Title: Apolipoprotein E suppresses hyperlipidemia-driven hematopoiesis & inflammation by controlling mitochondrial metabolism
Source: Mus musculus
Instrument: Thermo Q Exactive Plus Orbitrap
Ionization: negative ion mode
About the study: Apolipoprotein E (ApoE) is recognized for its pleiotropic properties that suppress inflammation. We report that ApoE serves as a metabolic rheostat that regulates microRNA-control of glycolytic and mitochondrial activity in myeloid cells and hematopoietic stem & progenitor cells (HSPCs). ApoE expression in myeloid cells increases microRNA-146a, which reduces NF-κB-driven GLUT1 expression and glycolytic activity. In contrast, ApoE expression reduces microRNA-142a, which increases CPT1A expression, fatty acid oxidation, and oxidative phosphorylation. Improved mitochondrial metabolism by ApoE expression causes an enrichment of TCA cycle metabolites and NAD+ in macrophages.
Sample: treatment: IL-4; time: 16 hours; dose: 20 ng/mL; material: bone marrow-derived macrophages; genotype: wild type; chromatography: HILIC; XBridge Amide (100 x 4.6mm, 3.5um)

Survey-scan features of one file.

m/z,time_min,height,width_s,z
194.9559,6.84,5.2e4,19,-
154.9340,6.87,1.1e5,37,-
285.9722,6.87,7.6e4,26,-
279.9387,6.87,5.5e4,38,-
70.9462,6.90,6.0e5,7,-
173.0045,6.90,3.4e5,45,-
204.0436,6.90,1.9e5,19,-
175.0015,6.90,1.1e5,47,-
114.0311,6.90,6.2e4,16,-
206.0405,6.90,6.1e4,17,-
193.0137,6.93,1.9e5,19,-
195.0108,6.93,7.0e4,19,-
185.0226,7.05,7.0e4,25,-
526.1657,7.11,6.6e4,11,-
86.0252,7.11,6.4e4,28,-
181.0721,7.11,5.6e4,16,-
98.9840,7.14,1.7e5,45,-
159.0247,7.19,5.5e4,24,-
95.9907,7.23,1.0e5,45,-
133.0524,7.23,8.6e4,35,-
157.0276,7.28,1.7e5,23,-
139.9848,7.28,1.5e5,28,-
203.0830,7.28,1.3e5,19,-
225.0246,7.28,7.9e4,21,-
499.6565,7.37,1.6e5,58,-
258.9757,7.37,1.2e5,27,-
241.0567,7.37,6.1e4,17,-
198.9546,7.40,7.3e5,29,-
200.0487,7.40,3.6e5,19,-
151.0264,7.40,3.1e5,15,-
254.9389,7.40,2.6e5,28,-
330.9195,7.40,2.2e5,29,-
239.0596,7.40,2.1e5,19,-
197.9583,7.40,2.0e5,27,-
251.9455,7.40,1.8e5,29,-
253.9420,7.40,1.3e5,31,-
332.9163,7.40,1.1e5,26,-
276.9783,7.40,1.0e5,21,-
99.9258,7.40,8.3e4,35,-
199.9543,7.40,8.3e4,26,-
329.9232,7.40,6.4e4,28,-
236.9283,7.40,5.8e4,27,-
174.0461,7.43,8.1e5,7,-
130.0875,7.43,7.4e5,12,1
252.9419,7.43,6.5e5,31,-
166.0182,7.43,6.1e5,14,-
176.0431,7.43,5.1e5,7,-
208.9349,7.43,3.9e5,24,-
152.0025,7.43,2.2e5,12,-
202.0458,7.43,1.3e5,19,-
159.9472,7.43,1.2e5,33,-
178.0402,7.43,7.2e4,7,-
243.1241,7.46,3.2e5,14,1
133.0526,7.48,1.5e5,15,-
128.0301,7.48,1.0e5,20,-
276.9320,7.48,1.0e5,41,-
172.9582,7.48,5.7e4,19,-
234.9312,7.51,1.7e5,41,-
166.0643,7.51,1.6e5,36,-
357.0623,7.51,1.3e5,10,-
458.1067,7.51,7.8e4,15,-
356.9162,7.51,6.8e4,38,-
331.9194,7.51,6.4e4,26,-
380.9062,7.51,5.4e4,34,-
302.9286,7.51,5.3e4,31,-
312.9088,7.54,1.6e5,37,1
258.9212,7.54,7.7e4,38,-
783.0120,7.54,5.9e4,48,-
491.4883,7.57,6.3e4,48,-
125.0013,7.60,1.1e6,15,-
89.9699,7.60,5.7e5,65,-
62.0392,7.60,1.3e5,14,-
128.1865,7.60,1.3e5,14,-
423.1241,7.60,9.1e4,10,-
91.9669,7.60,8.3e4,60,-
168.0614,7.60,5.4e4,32,-
110.9170,7.60,5.3e4,60,-
128.0303,7.63,1.9e5,22,-
89.0219,7.63,1.0e5,20,-
836.6843,7.63,8.4e4,44,-
133.0521,7.65,2.2e5,14,-
497.6596,7.65,1.2e5,57,1
500.3225,7.65,1.2e5,53,-
840.0113,7.65,7.1e4,27,-
730.0063,7.65,6.0e4,46,1
444.6567,7.65,5.6e4,44,-
330.4818,7.68,2.1e5,60,-
356.9837,7.68,2.0e5,58,-
695.3376,7.68,1.4e5,55,-
463.9883,7.68,1.3e5,25,-
407.9899,7.68,1.2e5,20,-
132.0127,7.68,1.2e5,8,-
515.9927,7.68,1.2e5,29,-
836.0181,7.68,1.1e5,46,1
461.9914,7.68,1.1e5,46,-
382.4866,7.68,1.0e5,43,-
517.9897,7.68,9.5e4,44,-
408.9880,7.68,8.6e4,37,3
384.4835,7.68,8.1e4,22,1
426.9891,7.68,7.8e4,26,-
428.9863,7.68,7.3e4,36,-
436.4886,7.68,7.3e4,39,-
426.3228,7.68,6.4e4,32,-
839.3457,7.68,6.2e4,34,-
553.3247,7.68,6.2e4,43,-
515.3269,7.68,6.0e4,44,-
480.6576,7.68,5.9e4,32,-
640.3354,7.68,5.1e4,19,-
677.0049,7.68,5.0e4,53,-
74.9404,7.71,1.1e6,19,-
140.9761,7.71,1.1e6,62,-
498.9907,7.71,2.0e5,55,-
355.9851,7.71,1.9e5,55,-
354.9866,7.71,1.7e5,56,-
498.3251,7.71,1.7e5,58,-
301.9831,7.71,1.6e5,53,-
106.9228,7.71,1.6e5,62,-
694.6720,7.71,1.5e5,37,-
838.0147,7.71,1.4e5,43,-
696.0033,7.71,1.4e5,57,-
108.9199,7.71,1.4e5,63,-
331.4803,7.71,1.3e5,58,-
303.9801,7.71,1.3e5,55,-
838.6809,7.71,1.0e5,14,-
837.3495,7.71,9.9e4,43,-
62.0064,7.71,9.9e4,17,-
97.9650,7.71,9.3e4,29,-
697.3351,7.71,9.2e4,48,-
165.0156,7.71,9.2e4,31,-
353.9881,7.71,8.8e4,32,-
383.4851,7.71,8.1e4,36,-
658.6682,7.71,7.9e4,43,-
410.9851,7.71,7.2e4,37,-
552.6590,7.71,7.0e4,43,-
428.3202,7.71,6.9e4,37,-
299.9859,7.71,6.9e4,53,-
437.4867,7.71,6.6e4,34,-
496.3276,7.71,6.5e4,34,-
551.3279,7.71,6.5e4,44,-
435.4893,7.71,6.4e4,39,-
332.4789,7.71,6.3e4,51,-
517.3237,7.71,6.2e4,41,-
89.0472,7.71,5.4e4,29,-
259.1552,7.71,5.1e4,17,-
492.4866,7.71,5.1e4,32,-
87.9730,7.74,8.7e5,63,-
197.9735,7.74,3.8e5,60,-
123.9495,7.74,2.1e5,62,-
125.9466,7.74,1.9e5,60,-
229.1448,7.74,1.7e5,14,-
248.9796,7.74,1.7e5,53,-
246.9825,7.74,1.0e5,53,-
250.9765,7.74,1.0e5,58,-
128.0742,7.74,8.9e4,22,-
445.3216,7.74,7.8e4,22,-
837.5153,7.74,7.0e4,22,1
692.6754,7.74,6.0e4,48,-
61.9866,7.77,1.2e5,25,-
128.0892,7.79,1.1e5,17,-
62.9853,7.79,8.7e4,34,-
694.0065,7.82,1.5e5,51,1
327.4863,7.82,1.2e5,58,-
488.4928,7.82,9.9e4,34,-
489.4914,7.82,9.0e4,51,-
358.9805,7.82,7.4e4,53,-
171.0777,7.82,7.2e4,22,-
516.6585,7.82,6.8e4,22,3
784.3435,7.82,6.5e4,24,-
658.0026,7.82,6.1e4,39,-
836.5159,7.82,5.6e4,41,-
766.0108,7.82,5.5e4,14,-
445.9878,7.82,5.3e4,31,-
427.6550,7.85,8.8e4,29,-
314.9058,7.85,6.8e4,36,-
766.6767,7.85,6.2e4,5,-
171.0413,7.85,6.1e4,24,-
785.0090,7.85,5.8e4,41,-
677.6699,7.85,5.6e4,34,-
803.3423,7.85,5.2e4,31,-
70.9441,7.85,5.1e4,41,-
783.6777,7.85,5.1e4,29,-
458.1069,7.88,3.8e5,10,1
133.0524,7.88,2.8e5,15,-
409.9870,7.88,1.3e5,55,-
357.9821,7.88,1.2e5,43,-
61.9751,7.88,8.3e4,45,-
381.4879,7.88,7.8e4,17,-
481.3230,7.88,6.2e4,48,-
698.0005,7.88,5.1e4,43,-
767.3411,7.88,5.0e4,19,-
142.9731,7.91,1.0e6,62,-
195.9764,7.91,8.0e5,60,-
193.9793,7.91,5.9e5,62,-
144.9702,7.91,3.2e5,63,-
329.4834,7.91,2.7e5,58,-
328.4848,7.91,2.1e5,58,-
462.9901,7.91,2.0e5,48,-
464.9869,7.91,1.2e5,53,1
693.3406,7.91,1.0e5,53,-
490.4897,7.91,9.5e4,36,-
